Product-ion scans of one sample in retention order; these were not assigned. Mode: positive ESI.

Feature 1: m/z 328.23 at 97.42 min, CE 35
260.28;4
268.22;44
270.25;14
284.27;6
285.50;13
286.22;100
287.26;6
300.22;4
309.19;9
310.21;38

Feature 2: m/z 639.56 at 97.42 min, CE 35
187.16;7
188.73;7
204.84;8
253.25;7
266.93;7
297.46;9
301.05;8
331.01;8
335.74;7
369.28;22
371.24;39
373.33;7
387.27;39
389.27;100
406.83;66
507.25;7
579.54;9
593.25;8
603.36;11
611.50;21
621.38;87
622.20;17

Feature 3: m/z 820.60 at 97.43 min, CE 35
301.20;4
381.28;5
583.12;5
635.37;13
760.59;4
802.77;42
803.41;100

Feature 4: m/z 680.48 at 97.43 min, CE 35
295.30;35
344.67;37
393.26;26
396.71;22
415.02;23
429.09;53
461.43;25
501.91;33
517.97;97
559.59;22
563.56;29
579.60;25
603.55;28
606.48;22
622.62;24
627.43;25
634.41;77
640.58;26
645.31;76
661.49;20
662.40;100
663.43;25

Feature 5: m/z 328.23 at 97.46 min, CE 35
268.18;39
270.23;8
284.26;5
286.12;100
309.18;31
310.21;30

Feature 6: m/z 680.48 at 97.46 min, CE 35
222.77;13
281.29;16
307.11;22
309.37;13
331.22;15
345.27;15
390.13;23
399.51;16
413.22;15
420.17;36
446.99;19
461.72;20
491.24;14
504.32;13
521.32;13
546.40;14
606.47;22
631.64;21
638.83;24
661.76;20
662.54;100
663.58;36

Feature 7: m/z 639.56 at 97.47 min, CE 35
205.96;9
242.93;12
287.22;8
333.36;55
335.38;18
387.18;13
388.57;14
389.33;39
390.27;77
402.29;10
404.18;9
406.96;23
408.04;30
564.30;9
586.65;11
591.42;9
594.06;9
606.52;8
612.44;26
621.39;29
622.49;100
623.34;17

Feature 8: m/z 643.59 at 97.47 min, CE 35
180.87;5
219.03;4
221.07;5
309.02;13
333.98;7
335.24;17
336.46;40
341.17;7
362.08;4
371.32;7
408.34;6
433.33;6
459.27;100
490.33;4
551.34;8
559.50;6
577.18;5
594.65;9
597.94;6
612.95;5
626.56;29
627.46;13

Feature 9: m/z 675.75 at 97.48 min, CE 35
251.28;10
347.12;13
368.73;13
397.13;17
413.43;12
421.21;30
456.17;10
457.50;16
461.60;14
475.36;18
531.40;12
560.03;10
571.01;15
584.22;15
587.10;19
589.28;10
617.54;22
625.15;10
629.13;15
639.76;19
640.67;17
657.37;100

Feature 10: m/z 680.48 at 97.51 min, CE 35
255.21;31
311.34;53
319.14;40
353.36;51
378.55;39
389.44;28
400.44;62
418.42;34
446.22;31
453.26;51
460.33;53
461.42;31
469.10;32
567.19;50
620.26;65
635.06;33
644.66;82
645.31;63
647.77;36
661.72;39
662.55;100
663.48;58

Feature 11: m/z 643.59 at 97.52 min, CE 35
250.25;6
309.16;4
327.25;10
333.05;5
335.47;43
336.44;76
337.30;25
338.52;5
371.12;5
397.41;4
433.99;6
447.18;4
459.25;100
465.47;5
483.09;7
511.44;4
586.62;7
608.88;9
626.47;43
627.28;28
635.62;7
643.45;5

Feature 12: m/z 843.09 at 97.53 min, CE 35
255.18;44
351.03;24
512.26;35
539.83;31
567.21;25
585.23;30
591.69;23
624.23;34
685.66;29
693.78;32
738.30;27
741.43;30
743.50;22
780.55;25
782.63;39
783.74;100
786.06;80
799.27;28
801.62;45
824.01;28
824.82;30
826.70;25

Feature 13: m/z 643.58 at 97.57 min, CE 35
267.17;6
308.15;6
309.28;6
327.16;4
333.50;6
334.82;20
335.43;100
336.39;37
337.41;18
389.25;5
391.40;4
395.35;4
408.15;4
451.11;8
576.30;4
585.78;5
593.85;4
597.58;7
612.26;4
625.36;25
626.55;6
643.82;11

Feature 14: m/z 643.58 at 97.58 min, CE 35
209.33;6
289.33;5
308.95;7
315.00;5
335.33;94
336.45;55
337.47;22
371.07;5
415.26;9
450.28;6
459.24;100
464.09;4
526.06;5
559.31;10
590.63;13
598.97;6
609.31;15
626.13;16
627.02;27
627.82;5
643.45;12

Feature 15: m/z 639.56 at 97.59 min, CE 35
188.91;13
233.13;13
277.06;17
286.21;12
333.36;100
335.44;27
369.84;13
371.19;18
388.12;39
389.16;41
390.38;65
407.18;32
408.12;17
591.32;13
593.54;13
594.43;20
605.27;22
611.47;26
612.41;41
622.39;82
623.32;13
631.04;16

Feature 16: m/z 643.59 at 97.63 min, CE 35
279.29;5
308.34;5
325.03;4
335.44;100
336.51;29
338.47;8
582.97;4
584.21;5
599.19;5
625.56;13
643.78;5

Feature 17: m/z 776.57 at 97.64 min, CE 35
300.98;6
309.09;4
353.18;7
396.90;7
740.87;6
759.21;100
760.13;5

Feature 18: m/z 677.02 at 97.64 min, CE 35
237.20;19
241.18;14
279.08;14
293.36;29
339.22;18
379.30;18
447.87;29
461.45;16
473.14;26
488.10;16
524.53;19
525.70;15
535.24;17
545.18;23
574.50;30
616.01;23
617.34;67
630.89;22
640.39;36
641.37;27
658.32;87
659.58;100

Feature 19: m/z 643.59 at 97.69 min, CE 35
308.64;8
335.31;100
336.42;25
371.22;5
410.30;6
411.37;5
487.13;8
555.12;6
569.04;4
608.10;10
625.32;17
626.15;8
643.71;8

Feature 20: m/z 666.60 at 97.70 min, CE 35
327.15;11
341.06;11
349.35;9
413.34;19
428.95;33
433.37;13
443.45;9
517.01;8
519.31;14
537.46;9
551.26;15
555.29;8
563.29;8
597.43;17
603.43;8
607.73;23
609.23;25
610.57;19
623.41;8
632.13;9
636.44;10
649.42;100

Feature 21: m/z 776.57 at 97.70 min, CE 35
265.03;4
300.94;5
591.43;5
758.06;8
759.32;100

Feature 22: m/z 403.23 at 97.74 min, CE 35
153.01;8
268.80;7
272.84;15
328.38;13
329.00;100
360.94;12
385.37;5

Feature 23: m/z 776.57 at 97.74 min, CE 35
300.97;9
308.40;5
440.89;5
591.18;8
758.57;14
759.27;100

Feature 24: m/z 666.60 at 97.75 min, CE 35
222.38;12
311.22;15
387.27;13
389.39;20
413.46;15
415.31;14
419.01;27
423.29;13
429.22;21
439.65;23
445.40;17
457.35;15
487.08;14
519.03;20
571.71;15
593.08;27
608.32;13
610.58;14
620.67;17
644.38;20
649.37;100
650.52;27

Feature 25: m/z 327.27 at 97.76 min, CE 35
214.13;7
228.06;5
250.31;5
268.22;39
270.23;9
282.26;6
284.25;5
285.43;10
286.24;69
292.21;5
300.28;5
310.17;100

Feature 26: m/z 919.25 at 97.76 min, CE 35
287.01;100

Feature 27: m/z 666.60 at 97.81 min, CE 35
189.03;20
243.30;25
269.07;23
295.41;26
313.20;20
341.12;19
389.36;33
415.14;23
421.09;23
428.62;40
429.26;19
447.60;20
457.51;21
499.47;32
559.51;35
563.37;28
564.36;23
566.71;19
579.27;30
593.41;43
631.36;23
649.53;100

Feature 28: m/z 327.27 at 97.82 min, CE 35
214.11;7
228.20;5
250.22;7
268.18;16
270.21;5
282.19;9
286.21;43
292.20;5
300.17;4
310.17;100

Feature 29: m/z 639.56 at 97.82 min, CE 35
204.94;12
333.39;10
345.23;14
359.23;7
369.13;17
371.17;36
387.18;46
389.18;79
406.86;41
411.49;6
430.00;7
435.25;8
467.31;8
553.65;6
565.35;7
579.41;14
593.55;7
597.82;9
611.56;41
621.43;100
622.60;13
639.50;7

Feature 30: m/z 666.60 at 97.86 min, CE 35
297.01;9
300.98;9
363.04;9
465.55;20
467.56;15
536.34;8
539.21;12
553.29;9
554.44;46
563.43;9
588.46;8
592.41;11
593.15;11
601.45;12
605.62;15
606.34;18
609.33;8
610.40;39
625.53;28
630.06;10
648.42;100
649.60;22

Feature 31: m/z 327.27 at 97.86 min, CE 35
214.04;5
250.19;5
268.27;11
282.15;6
286.23;22
292.26;6
310.17;100

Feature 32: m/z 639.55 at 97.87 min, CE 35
200.77;5
204.97;6
322.40;6
341.20;5
359.17;6
369.23;19
371.23;24
387.37;34
389.28;100
406.54;34
407.32;13
421.29;5
429.57;5
451.38;6
465.75;8
505.28;5
551.23;6
553.63;6
595.61;10
611.60;15
621.38;71
622.28;7

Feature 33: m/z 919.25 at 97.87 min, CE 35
287.12;100

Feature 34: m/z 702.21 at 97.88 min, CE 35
283.05;21
340.98;26
354.95;32
370.93;58
389.50;23
406.38;19
429.21;97
445.08;71
459.11;17
481.41;24
503.16;18
539.44;22
613.71;18
618.35;17
638.72;21
641.37;20
665.53;37
666.30;41
669.58;34
683.59;77
684.44;100
685.16;31

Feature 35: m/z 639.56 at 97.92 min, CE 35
205.15;6
247.20;7
311.42;9
331.44;8
333.46;16
335.31;12
345.14;7
363.46;6
369.32;22
371.16;32
387.12;31
389.35;97
404.28;10
406.86;56
471.28;10
477.23;8
565.24;14
595.40;8
603.30;9
611.57;22
621.34;100
622.40;9

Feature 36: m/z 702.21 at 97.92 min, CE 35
251.21;16
267.06;30
281.06;13
297.03;22
325.11;16
341.06;45
354.99;23
358.93;14
370.87;45
429.04;100
445.01;76
469.27;19
503.23;15
567.29;14
583.44;16
635.26;13
644.59;21
666.54;56
681.90;20
683.60;49
684.62;19
685.27;38

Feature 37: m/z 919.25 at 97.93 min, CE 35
287.09;100

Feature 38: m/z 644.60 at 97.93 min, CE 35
309.25;26
335.37;77
336.35;100
409.19;8
485.63;15
509.28;9
555.71;10
556.52;10
557.26;14
563.44;10
577.19;14
580.20;8
591.30;28
594.70;13
595.47;11
602.71;13
608.39;13
609.24;9
612.04;12
615.94;10
626.00;55
626.86;30

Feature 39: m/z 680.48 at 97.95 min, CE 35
313.40;50
356.81;10
376.41;10
428.47;14
429.38;35
436.18;15
473.21;19
514.91;10
582.60;10
590.18;16
598.73;14
606.10;38
615.75;12
620.41;13
623.31;25
626.73;11
634.15;14
635.87;20
644.11;21
661.54;100
662.42;21
663.33;45

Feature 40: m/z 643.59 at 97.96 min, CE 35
308.77;21
327.30;13
329.51;15
332.06;13
335.39;78
336.34;100
337.58;32
373.01;15
407.03;15
415.32;22
503.68;17
543.38;16
577.14;14
589.62;24
597.99;33
599.71;14
603.47;19
608.49;24
609.28;14
626.48;70
627.46;51
643.56;17

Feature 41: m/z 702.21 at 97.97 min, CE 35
206.96;25
222.94;30
266.88;14
280.91;19
341.18;18
355.23;13
370.93;40
429.04;94
437.30;13
445.08;68
479.67;14
544.50;15
568.26;18
573.99;13
575.29;14
627.24;12
643.52;16
665.94;24
666.90;35
683.43;53
684.33;54
685.22;100

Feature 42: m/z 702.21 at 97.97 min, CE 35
267.17;13
281.17;19
291.16;12
315.83;17
352.78;16
355.61;22
371.94;18
429.00;39
429.99;55
439.30;21
446.07;46
494.31;14
497.18;19
596.91;22
601.37;12
643.34;19
656.73;14
666.95;22
667.76;30
683.47;16
684.87;100
685.66;63

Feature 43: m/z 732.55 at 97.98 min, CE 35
256.11;5
301.13;6
547.11;6
700.08;4
713.45;5
715.18;100

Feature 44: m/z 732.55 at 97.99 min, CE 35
265.02;4
301.10;5
309.33;11
353.08;6
583.36;6
671.00;6
696.93;5
713.64;9
714.68;15
715.42;100

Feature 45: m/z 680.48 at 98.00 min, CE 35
255.15;19
264.48;20
368.33;25
396.57;21
409.74;43
440.85;23
448.31;21
463.43;21
485.88;32
494.27;35
497.70;28
520.65;17
535.17;26
545.90;20
585.80;17
611.20;29
621.44;20
630.53;20
633.99;19
644.69;51
661.90;44
662.95;100

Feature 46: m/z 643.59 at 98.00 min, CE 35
215.23;9
265.27;14
335.42;57
336.39;100
337.48;16
419.39;10
423.98;15
459.27;39
473.09;20
482.89;8
525.05;8
555.52;12
559.04;11
586.11;17
595.63;13
599.40;20
607.82;10
608.47;9
609.19;24
612.20;12
626.36;70
627.39;12

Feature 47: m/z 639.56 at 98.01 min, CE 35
205.11;14
219.01;11
229.08;10
231.34;12
308.56;7
333.39;100
335.41;16
359.05;16
372.34;20
388.35;15
389.35;51
390.23;37
406.97;32
407.83;17
547.24;8
580.39;9
591.22;8
594.12;9
605.01;22
611.51;9
612.47;18
622.37;100

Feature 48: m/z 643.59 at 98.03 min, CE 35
295.03;4
335.37;100
336.35;36
337.32;7
371.83;4
425.21;4
441.26;5
569.44;5
571.46;5
594.29;4
597.24;7
625.33;36
643.37;6

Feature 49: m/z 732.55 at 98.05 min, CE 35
300.92;8
309.21;5
397.12;4
547.26;8
671.20;8
696.45;4
713.70;6
714.60;10
715.31;100

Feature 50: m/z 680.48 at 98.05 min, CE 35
366.00;10
388.78;16
408.21;20
429.46;14
436.38;30
530.36;10
532.93;14
548.54;12
551.12;9
595.07;24
613.23;9
615.81;13
617.39;14
618.63;11
624.57;32
625.58;14
631.31;12
643.41;13
650.56;10
661.59;22
662.50;100
663.42;13

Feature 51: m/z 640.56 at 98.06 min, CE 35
208.94;7
332.88;13
333.55;92
335.32;15
369.59;9
371.18;29
372.33;11
387.27;14
388.19;8
389.21;41
390.35;50
407.11;13
408.06;23
430.37;9
470.13;10
577.17;9
596.17;7
605.71;8
612.52;25
621.40;28
622.36;100
623.21;11

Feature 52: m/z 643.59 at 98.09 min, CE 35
335.39;100
336.41;28
355.10;5
555.07;7
565.23;5
597.45;5
625.24;23
625.86;7
643.61;4

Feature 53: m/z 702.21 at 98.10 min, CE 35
267.01;7
314.91;7
341.16;8
341.93;8
355.10;23
356.03;9
405.34;10
429.05;6
430.00;37
444.91;11
446.06;27
459.45;8
573.17;12
614.31;7
641.62;7
657.50;6
666.83;9
667.76;14
684.41;26
685.26;100
686.28;14
687.64;6

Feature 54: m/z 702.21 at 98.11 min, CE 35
229.12;26
327.22;25
342.98;37
353.32;28
390.32;32
394.06;31
411.16;27
430.05;30
430.88;69
446.00;33
447.23;27
452.30;28
567.39;26
575.11;28
643.68;27
646.27;30
657.10;28
667.41;36
668.67;69
671.47;29
685.57;100
686.47;99

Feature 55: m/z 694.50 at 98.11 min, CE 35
607.34;5
663.36;100

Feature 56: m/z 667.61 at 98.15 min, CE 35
325.14;22
337.23;17
341.12;25
370.27;25
374.89;16
377.14;19
378.24;16
405.02;29
413.22;21
428.97;54
435.14;37
460.73;17
485.33;19
493.58;23
522.59;16
547.63;20
555.68;17
603.67;24
611.21;34
631.53;17
649.41;100
650.64;29

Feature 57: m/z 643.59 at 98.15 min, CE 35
308.85;6
335.36;100
336.39;21
337.66;5
371.88;5
389.36;5
451.46;6
470.57;5
529.16;4
569.35;4
583.36;6
625.58;15

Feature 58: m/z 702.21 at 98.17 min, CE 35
273.15;8
292.94;6
335.45;9
371.01;6
387.12;10
396.73;6
429.04;12
429.91;11
445.00;16
446.01;30
449.34;9
494.94;8
503.32;7
554.41;14
599.08;7
632.44;8
653.17;6
659.05;8
666.79;11
667.52;9
685.10;100
686.08;39

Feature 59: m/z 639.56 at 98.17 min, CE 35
267.26;9
308.32;6
333.49;100
334.53;15
335.55;12
371.32;12
372.23;8
387.18;6
389.32;45
390.26;43
406.10;8
406.97;13
407.93;23
550.45;8
579.98;6
591.41;12
605.44;9
609.01;7
611.34;14
612.68;18
621.51;30
622.55;55

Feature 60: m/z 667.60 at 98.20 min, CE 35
283.17;9
311.32;8
359.09;7
401.23;7
413.29;7
414.83;8
417.31;12
429.13;14
439.50;11
445.40;9
508.99;7
551.44;9
581.45;7
611.79;7
621.34;13
629.13;17
631.21;14
632.33;8
635.25;15
649.44;100
650.39;30
651.30;12

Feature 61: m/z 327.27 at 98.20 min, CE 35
250.26;8
282.11;8
292.19;4
310.14;100

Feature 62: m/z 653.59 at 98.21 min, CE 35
201.05;20
221.02;7
323.20;6
331.00;6
347.56;7
355.29;10
383.15;36
389.20;7
401.29;11
403.37;21
425.28;6
431.12;7
443.34;6
449.18;7
471.25;5
579.53;9
604.21;7
610.76;7
634.90;48
635.61;100
636.43;8
637.12;5

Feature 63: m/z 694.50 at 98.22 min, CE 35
607.20;6
663.28;100

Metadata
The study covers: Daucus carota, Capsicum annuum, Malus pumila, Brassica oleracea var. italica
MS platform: LTQ-FT (Thermo Fisher Scientific)
Sample: organism: Daucus carota; tissue: root; isolate: KDRI2022_SE62_KP004
Project: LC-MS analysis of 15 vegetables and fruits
